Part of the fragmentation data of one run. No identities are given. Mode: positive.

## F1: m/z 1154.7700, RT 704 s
- Main peaks, 15-100%: 1154.7538
- Other peaks, 0-15%: 114.8986, 157.0001, 329.1254, 360.1353, 396.1433, 576.4108, 648.3925, 669.3045, 740.7615, 810.4582, 811.4355, 925.3177, 1021.5566, 1027.1190, 1027.2759, 1027.9355, 1037.7678, 1109.3407

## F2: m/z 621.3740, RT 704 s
- Main peaks, 15-100%: 118.9926, 149.0913, 268.1180, 323.1844, 336.0353, 374.9886, 379.1066, 407.2194, 415.2825, 422.1949, 429.6587, 444.0486, 448.8047, 505.2930, 534.9263, 543.2563, 547.3571, 547.3770, 547.8737, 550.5749, 561.3542, 563.2980, 602.0642, 608.0764

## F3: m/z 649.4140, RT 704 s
- Main peaks, 15-100%: 146.9559, 202.9321, 286.8424, 302.2095, 342.2875, 353.1922, 373.0047, 432.7852, 433.1278, 438.2771, 477.4410, 489.8422, 497.2459, 509.3434, 534.8275, 535.3406, 540.4109, 552.8630, 592.3290, 600.3700, 614.4326, 620.4181, 621.3807, 621.7129, 628.8666, 634.4575

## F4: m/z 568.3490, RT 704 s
- Main peaks, 15-100%: 568.3569
- Other peaks, 0-15%: 164.0919, 184.9293, 196.1668, 232.8899, 247.0454, 262.1486, 275.1072, 291.1599, 305.1681, 313.3322, 322.3185, 340.1851, 350.1772, 350.2805, 356.1158, 373.1410, 445.1627, 473.3983, 483.2590, 495.2868, 503.9870, 512.2646, 524.5206, 527.3548, 528.3077, 528.3684, 549.3529

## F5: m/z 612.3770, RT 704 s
- Main peaks, 15-100%: 117.0901, 145.1259, 177.1124, 253.0980, 333.2808, 335.2108, 404.2679, 412.2836, 421.1852, 435.2111, 437.2809, 445.7079, 446.2424, 460.2373, 487.2709, 492.2626, 495.3229, 523.2618, 525.3129, 540.6523, 557.2832, 577.4031, 591.3882, 592.7053, 598.3504, 603.8054, 605.8047

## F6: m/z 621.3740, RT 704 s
- Main peaks, 15-100%: 118.0606, 147.1032, 214.1079, 299.1837, 333.1576, 343.8966, 345.0316, 444.9648, 449.2513, 468.3372, 499.1074, 523.3918, 546.7560, 547.3397, 547.3557, 561.9003, 569.2606, 569.4255, 584.2852, 585.3357, 604.4132

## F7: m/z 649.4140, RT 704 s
- Main peaks, 15-100%: 115.1164, 157.1308, 177.1140, 209.1163, 213.1131, 266.1449, 315.7250, 326.0703, 412.3271, 465.3823, 486.9858, 526.9931, 551.3134, 564.1609, 600.3772, 601.4939, 609.4051, 616.3139, 620.4409, 621.4008, 627.6898, 630.4808, 633.6901

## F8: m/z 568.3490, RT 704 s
- Main peaks, 15-100%: 96.9220, 131.0651, 147.0010, 175.1280, 179.1445, 207.0600, 209.0096, 217.1205, 283.2620, 309.1883, 314.9240, 327.1500, 338.3111, 387.2292, 390.3559, 393.2042, 413.2130, 434.8986, 444.9603, 470.2628, 487.4330, 505.4204, 509.3144, 541.2156, 541.3080, 550.4065

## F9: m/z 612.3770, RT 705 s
- Main peaks, 15-100%: 242.1498, 365.2936, 583.8903, 612.3755
- Other peaks, 0-15%: 152.1143, 193.1268, 200.1187, 221.1373, 267.0670, 269.2010, 283.2817, 286.8390, 292.8560, 301.1812, 380.9543, 424.2186, 427.2249, 437.2454, 454.2599, 469.3888, 482.2463, 513.3970, 531.3663, 577.8978, 585.3060

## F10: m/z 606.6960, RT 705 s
- Main peaks, 15-100%: 117.0901, 176.9962, 177.1004, 177.1134, 199.0683, 303.9568, 339.1783, 342.2994, 356.7098, 412.2168, 415.0387, 438.3539, 447.3220, 461.5251, 527.2946, 558.2798, 567.2955, 568.4127, 569.7999, 578.3419, 582.3669, 595.6591, 601.4238

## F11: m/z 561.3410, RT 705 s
- Main peaks, 15-100%: 143.1118, 175.1331, 203.0827, 219.1863, 227.1348, 233.1985, 294.1278, 334.2097, 356.8548, 362.8696, 376.2486, 438.7945, 448.4203, 459.9324, 488.7803, 506.2577, 516.3732, 520.9724, 521.2328, 543.3361, 544.2686, 553.5912

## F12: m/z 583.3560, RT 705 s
- Main peaks, 15-100%: 197.0424, 204.0964, 215.1470, 221.1444, 224.0956, 249.0947, 284.9605, 289.1319, 306.2368, 325.8063, 339.2349, 368.8805, 395.2230, 396.8867, 431.2903, 436.2237, 444.2851, 445.1491, 460.2820, 486.3079, 542.3361, 549.1891, 554.1721, 554.3663, 554.3887, 554.8911, 567.3503, 572.8834

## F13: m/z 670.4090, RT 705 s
- Main peaks, 15-100%: 115.0697, 130.0440, 138.0180, 147.0779, 226.0723, 282.2921, 309.0188, 309.1284, 319.1276, 355.1534, 459.8405, 487.9675, 500.7386, 505.1703, 558.0135, 571.8494, 572.3681, 585.6826, 586.3656, 617.2928, 617.3300, 622.1945, 622.3961, 623.4420, 635.4307, 656.3461, 659.3932

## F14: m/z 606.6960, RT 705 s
- Main peaks, 15-100%: 89.0577, 117.0631, 117.1014, 230.1461, 259.1180, 313.1636, 330.2635, 343.2174, 379.3401, 397.9471, 417.0940, 449.3381, 480.8033, 519.2628, 520.3351, 524.9353, 530.8777, 550.3336, 551.3148, 555.3843, 565.1372, 577.3130, 585.5541, 588.0727, 588.2421, 592.8362, 596.7916, 598.3628

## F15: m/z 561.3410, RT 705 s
- Main peaks, 15-100%: 117.0900, 119.9730, 149.1350, 174.0891, 195.0005, 205.0556, 233.1682, 237.2201, 252.8983, 265.1730, 279.0981, 280.1539, 324.1890, 362.2851, 372.8816, 394.0972, 445.3647, 462.3157, 471.2643, 489.2729, 491.0587, 517.2677, 521.3475, 526.4520, 543.4437

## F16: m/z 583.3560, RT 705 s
- Main peaks, 15-100%: 71.0840, 89.0546, 107.9720, 145.1180, 167.1221, 171.8699, 175.1431, 201.1311, 214.2205, 265.0187, 268.2775, 306.2631, 307.2267, 311.0833, 319.1673, 350.0984, 354.1457, 390.2600, 455.3688, 465.3731, 481.4245, 485.3287, 515.1163, 554.3762, 554.8752, 555.3553, 570.3352, 581.8519

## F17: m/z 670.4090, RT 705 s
- Main peaks, 15-100%: 100.1115, 117.0970, 133.0865, 145.1242, 187.0677, 206.9004, 285.1114, 310.8353, 329.2621, 338.1844, 344.9581, 408.2373, 416.0796, 416.7720, 418.3288, 444.6896, 463.5061, 478.8659, 529.4588, 532.7897, 533.2687, 553.4791, 554.3697, 619.9020, 622.3667, 622.8873, 626.3937

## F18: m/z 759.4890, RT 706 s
- Main peaks, 15-100%: 759.4937
- Other peaks, 0-15%: 89.0601, 133.0836, 177.1152, 184.0681, 200.1702, 224.1262, 259.1691, 283.2632, 460.2854, 493.0485, 509.5531, 522.1458, 537.2422, 547.3444, 552.2843, 557.2736, 563.3200, 566.5078, 584.5247, 603.8667, 606.0316, 612.5851, 702.8347, 706.4191, 729.4423, 732.8278, 745.4089

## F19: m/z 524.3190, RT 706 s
- Main peaks, 15-100%: 99.0878, 107.9736, 133.0977, 163.1451, 178.0872, 218.1969, 219.2117, 222.9782, 244.2498, 271.0522, 275.0332, 295.2486, 314.0762, 315.2881, 333.3036, 339.2354, 353.4012, 359.2653, 377.1804, 403.9275, 421.0815, 456.3391, 465.3746, 472.3966, 483.3123, 483.3379, 483.3589, 485.0937

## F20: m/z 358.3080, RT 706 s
- Main peaks, 15-100%: 83.0846, 88.0202, 88.0247, 93.0702, 116.0507, 123.0232, 125.0405, 145.0790, 147.0115, 150.1215, 163.0762, 163.1120, 167.0819, 177.0906, 204.8783, 215.8778, 240.1140, 254.1987, 260.1702, 264.0364, 271.1543, 299.2172, 302.1486, 327.2130, 340.2992, 341.2074, 344.1970, 358.3130

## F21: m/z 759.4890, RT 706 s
- Main peaks, 15-100%: 759.4971
- Other peaks, 0-15%: 97.1024, 108.0490, 127.1485, 145.1252, 227.1216, 265.1107, 269.0851, 288.1820, 311.0265, 328.2053, 393.2392, 394.2119, 398.0840, 424.8654, 513.2646, 517.3321, 537.4959, 572.6817, 589.9233, 605.8029, 631.3327, 670.4448, 673.1619, 711.4737, 711.9407, 738.3580, 741.4550

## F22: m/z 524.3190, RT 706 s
- Main peaks, 15-100%: 89.0629, 133.0849, 232.9834, 240.2702, 258.9036, 260.1702, 267.1288, 268.3043, 323.2682, 329.2422, 338.3462, 347.3718, 354.9028, 370.2577, 383.1009, 399.2433, 408.1245, 412.2357, 434.1490, 442.7870, 465.3111, 483.3344, 484.3028, 489.4361, 503.3095, 506.2789, 506.3509, 510.2389

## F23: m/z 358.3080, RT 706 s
- Main peaks, 15-100%: 87.0811, 95.0867, 103.0575, 105.0765, 116.0551, 127.1150, 138.0269, 165.0897, 167.1449, 174.0478, 174.9810, 193.1315, 207.1018, 215.0883, 216.1379, 229.1548, 235.1102, 247.1640, 249.1514, 256.0953, 274.0790, 277.2032, 302.2515, 304.0659, 313.0868, 313.1700, 342.2613

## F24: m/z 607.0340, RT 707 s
- Main peaks, 15-100%: 59.0496, 145.1313, 213.2224, 233.1828, 247.0856, 269.0717, 316.7811, 377.2426, 401.1833, 401.2625, 420.1889, 422.8845, 432.9811, 442.2387, 467.2846, 468.8592, 521.3342, 561.3588, 567.3446, 567.4233, 572.8486, 576.3890, 592.3954, 593.0248, 604.6200

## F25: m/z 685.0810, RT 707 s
- Main peaks, 15-100%: 188.1017, 215.1397, 365.7512, 371.0471, 371.0951, 371.2444, 395.7591, 407.3354, 407.3522, 450.0479, 459.2961, 489.1345, 520.4457, 539.8741, 567.3948, 568.8477, 598.6913, 611.4260, 622.8976, 628.9328, 640.4925, 645.8869, 649.5984, 650.4637, 654.3810, 666.5010, 666.6953, 666.7452

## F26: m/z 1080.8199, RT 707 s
- Main peaks, 15-100%: 175.1354, 1080.8108
- Other peaks, 0-15%: 117.0942, 157.1260, 231.1647, 233.1750, 233.1848, 234.1765, 291.2147, 348.2439, 349.2526, 349.2671, 368.2866, 485.1632, 487.8303, 539.1469, 742.0302, 750.1318, 767.9967, 868.9380, 880.5856, 1003.5519, 1020.1928, 1034.5374, 1041.5973, 1063.7678, 1064.7544, 1064.8445

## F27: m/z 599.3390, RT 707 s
- Main peaks, 15-100%: 130.0389, 309.2611, 439.3669, 508.3167, 516.8456, 525.3412, 526.8670, 543.3185, 578.0443, 581.3970, 582.4216, 599.3399
- Other peaks, 0-15%: 112.1140, 140.0733, 171.0996, 171.1210, 174.0275, 224.0971, 270.1755, 298.9183, 380.2210, 508.2945, 512.8217, 525.3718, 526.3613, 553.3562, 561.3692, 577.6526

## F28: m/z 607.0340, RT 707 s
- Main peaks, 15-100%: 100.1135, 105.0741, 107.9720, 109.1048, 227.1256, 255.1165, 259.1372, 291.1100, 295.1727, 318.2367, 359.1179, 369.0014, 385.2534, 438.2500, 439.2680, 458.4742, 459.3474, 475.3874, 496.0698, 522.4279, 526.5194, 544.2227, 547.4595, 563.3515, 564.9351, 567.8696, 587.6989, 589.3796

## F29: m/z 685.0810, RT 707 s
- Main peaks, 15-100%: 649.9784, 685.0845
- Other peaks, 0-15%: 89.0545, 103.0385, 153.1279, 161.1144, 200.0197, 221.1381, 276.2785, 304.1166, 363.3866, 394.8932, 417.2780, 422.3247, 496.3680, 521.3475, 522.3392, 554.3666, 616.8056, 643.4309, 644.8836, 644.9322, 647.4304, 651.5604, 651.8414, 657.4160, 668.3717, 668.5598

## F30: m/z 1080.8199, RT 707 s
- Main peaks, 15-100%: 117.0889, 173.1174, 175.1280, 175.1427, 233.1809, 291.2280, 463.1995, 465.3494, 523.3931, 534.3289, 599.4333, 719.6076, 819.8605, 832.5234, 891.6403, 892.5541, 945.4708, 951.8499, 989.7293, 997.4526, 1000.8630, 1008.6376, 1039.9458, 1045.1830, 1063.5641, 1063.7740, 1064.6389, 1064.7622

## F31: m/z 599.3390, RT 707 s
- Main peaks, 15-100%: 124.0795, 133.0931, 144.0734, 159.1044, 172.1042, 188.1038, 193.1325, 284.1638, 347.1960, 363.7147, 369.9999, 370.0259, 409.2341, 423.7667, 454.0431, 458.4568, 467.2743, 509.3225, 514.2902, 525.3420, 525.7943, 525.8503, 525.8767, 526.3560, 540.9364, 564.4146, 585.8651

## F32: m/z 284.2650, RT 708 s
- Main peaks, 15-100%: 74.0630, 88.0743, 88.0799, 88.0850, 93.0698, 102.0922, 116.1030, 116.1138, 135.1138
- Other peaks, 0-15%: 71.0849, 81.0758, 84.0551, 89.0859, 95.0871, 105.0825, 130.1266, 142.1246, 145.1382, 158.1577, 161.0973, 172.1669, 185.1190, 186.1777, 186.1911, 199.1175, 214.2247, 223.2086, 240.2401

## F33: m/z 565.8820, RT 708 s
- Main peaks, 15-100%: 117.0883, 129.0743, 184.8972, 226.0980, 249.0411, 269.1972, 283.2576, 299.2028, 305.1143, 378.2530, 432.7674, 442.8098, 443.8033, 447.9518, 466.2508, 467.3180, 494.9616, 504.4188, 525.3139, 529.3785, 530.3126, 541.3370

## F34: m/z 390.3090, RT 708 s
- Main peaks, 15-100%: 121.0572, 121.0662, 152.1093
- Other peaks, 0-15%: 81.0728, 109.1092, 122.0699, 251.1703, 270.2834, 322.1840

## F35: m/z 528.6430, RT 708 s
- Main peaks, 15-100%: 101.0890, 119.0813, 194.1147, 198.1452, 201.0686, 219.0987, 225.0051, 233.0109, 249.0697, 257.1627, 278.0379, 285.0934, 305.1049, 351.2120, 357.1917, 371.9764, 372.8039, 376.1582, 386.8996, 413.2714, 423.3249, 446.9690, 487.2720, 489.2503, 489.3115, 492.2011, 493.3670, 510.3878

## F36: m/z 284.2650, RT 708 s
- Main peaks, 15-100%: 69.0741, 79.0529, 88.0732, 88.0789, 102.0897, 116.1062, 141.9942, 145.1046, 158.1529, 228.2410, 265.2358
- Other peaks, 0-15%: 67.0529, 69.0680, 82.0688, 83.0828, 83.0899, 91.0568, 93.0727, 95.0866, 100.0766, 115.0904, 144.1403, 147.0817, 183.1747, 199.1728, 202.0940, 214.2252, 266.2583

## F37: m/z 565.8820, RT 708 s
- Main peaks, 15-100%: 71.0865, 117.0911, 205.1244, 271.2396, 297.2219, 310.0982, 313.1042, 331.1762, 352.1926, 377.3185, 433.2995, 434.2935, 480.8526, 526.2652, 543.9949, 549.8564

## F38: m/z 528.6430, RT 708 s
- Main peaks, 15-100%: 89.0582, 101.0632, 137.0977, 194.1163, 206.8922, 223.1018, 247.0343, 250.1536, 259.0110, 278.2108, 313.2762, 337.2996, 341.1823, 343.1774, 347.2899, 391.1352, 487.3430, 489.2984, 492.3233, 496.2880, 511.3138, 514.2634

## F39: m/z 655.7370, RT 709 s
- Main peaks, 15-100%: 89.0607, 191.1086, 199.1266, 233.1823, 263.1295, 275.0952, 275.9770, 283.2586, 284.2612, 294.9249, 301.1136, 323.1999, 328.8842, 411.7520, 423.2900, 432.1476, 486.1464, 535.0694, 575.2922, 577.0062, 577.3665, 579.2230, 610.4409, 631.1150, 638.3371, 638.6036, 641.0536

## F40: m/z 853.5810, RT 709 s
- Main peaks, 15-100%: 853.5844
- Other peaks, 0-15%: 59.0501, 115.1114, 259.1680, 355.1637, 381.2370, 391.0501, 420.7480, 513.3845, 564.4653, 594.6006, 596.3043, 607.7180, 711.2385, 711.5455, 761.0085, 775.8585, 779.3102, 789.5446, 790.4510, 794.2134, 796.2829, 810.9825, 817.8233, 835.7015, 845.4294

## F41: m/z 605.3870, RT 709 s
- Main peaks, 15-100%: 145.1251, 193.1264, 203.0239, 285.0815, 381.0222, 393.8656, 395.2380, 401.2555, 438.7688, 447.2424, 459.2946, 507.2350, 554.8767, 565.3035, 576.3677, 581.3358, 583.3783, 596.9064

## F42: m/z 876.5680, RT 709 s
- Main peaks, 15-100%: 876.5728
- Other peaks, 0-15%: 135.1035, 203.1614, 203.1716, 354.3071, 524.4830, 536.7839, 588.3784, 641.7324, 651.4395, 706.8870, 722.8077, 795.6835, 803.5355, 830.9567, 859.6299, 859.6724, 861.1823, 868.4825

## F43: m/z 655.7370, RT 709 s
- Main peaks, 15-100%: 87.0473, 117.0898, 136.0799, 191.1298, 237.1238, 281.8382, 283.2513, 285.1359, 308.2450, 320.9294, 381.1618, 394.8782, 428.2697, 440.9712, 456.4045, 470.1387, 515.9320, 539.3007, 584.3752, 595.2850, 633.3563, 634.0040, 641.3541

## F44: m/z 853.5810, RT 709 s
- Main peaks, 15-100%: 853.5839
- Other peaks, 0-15%: 75.0456, 184.0782, 259.1741, 397.1675, 439.3056, 526.3934, 539.3672, 544.7978, 569.2203, 611.1588, 611.3264, 625.3528, 659.5388, 671.7380, 687.1641, 697.4129, 697.6171, 708.5038, 723.2802, 768.0720, 768.4531, 797.4327, 838.1817

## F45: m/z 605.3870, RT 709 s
- Main peaks, 15-100%: 459.8024, 465.4787, 472.7265, 518.5795, 527.3223, 564.8574, 590.1592, 605.3922
- Other peaks, 0-15%: 81.0685, 221.1459, 275.1937, 300.8646, 349.2403, 404.2682, 461.2921, 461.8905, 470.2801, 523.6159, 589.3137

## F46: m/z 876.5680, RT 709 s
- Main peaks, 15-100%: 876.5735
- Other peaks, 0-15%: 140.0719, 145.1248, 161.1213, 174.9530, 178.1174, 263.1493, 369.2650, 434.4352, 545.3503, 587.5178, 592.2361, 603.3359, 606.7307, 631.5170, 637.6506, 656.8705, 670.0804, 671.0800, 692.4033, 707.9123, 769.3650, 828.9688, 834.5042, 842.5400, 848.0043, 858.3125, 860.8235

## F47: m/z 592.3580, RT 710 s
- Main peaks, 15-100%: 140.0683, 193.0650, 226.0989, 228.1104, 300.8711, 303.2321, 368.1837, 371.1412, 394.9697, 417.2554, 427.6532, 447.2327, 468.2560, 468.2912, 489.1103, 526.5434, 526.8004, 534.3605, 551.2606, 552.3018, 553.2176, 555.3891, 562.3810, 565.4337, 570.8322, 571.0985, 573.0335, 581.6567

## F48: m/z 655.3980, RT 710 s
- Main peaks, 15-100%: 87.0396, 118.0968, 160.9635, 269.0360, 298.1897, 339.1972, 341.7896, 344.3577, 353.1544, 371.0669, 468.3694, 471.3304, 521.2773, 522.4048, 547.3253, 555.4110, 581.3779, 609.4064, 610.3842, 612.3925, 615.3672, 620.8848, 633.7427, 636.3884, 638.3056, 644.1136, 647.3536, 651.3829

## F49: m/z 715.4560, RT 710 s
- Main peaks, 15-100%: 161.1143, 177.1149, 205.1346, 221.1418, 235.2798, 273.1808, 301.1670, 308.2890, 323.2039, 331.7348, 362.0292, 397.3102, 437.3022, 442.8533, 477.2592, 497.2619, 513.3348, 539.3246, 542.6723, 544.4796, 549.3627, 557.2392, 567.4016, 590.1852, 594.3016, 601.3795, 615.3683, 657.7332

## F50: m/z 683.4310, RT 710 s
- Main peaks, 15-100%: 89.0649, 164.0832, 228.0217, 245.1419, 286.1247, 293.1568, 379.2310, 411.3530, 421.9763, 481.2990, 501.2674, 522.0519, 526.2560, 528.6732, 543.2842, 584.0406, 592.0403, 626.3848, 649.4268, 650.4131, 650.4389, 655.3784, 657.4025

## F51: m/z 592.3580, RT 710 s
- Main peaks, 15-100%: 67.0561, 100.1108, 137.1315, 171.0137, 171.0635, 269.0267, 278.9502, 296.0916, 306.1011, 321.1641, 322.8021, 377.0063, 393.1128, 394.2421, 418.7366, 426.0387, 434.1878, 438.4560, 463.3008, 466.4132, 495.2635, 546.3222, 556.3661, 557.4714, 561.3163, 562.3564, 564.3481, 578.1307

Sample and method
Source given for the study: cover crops
Preparation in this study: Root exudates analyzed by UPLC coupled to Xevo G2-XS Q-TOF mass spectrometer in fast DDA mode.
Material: root exudate
Dataset: CoverCrop RootExudates LCMS/MS DDA
Keywords: cover crops
MassIVE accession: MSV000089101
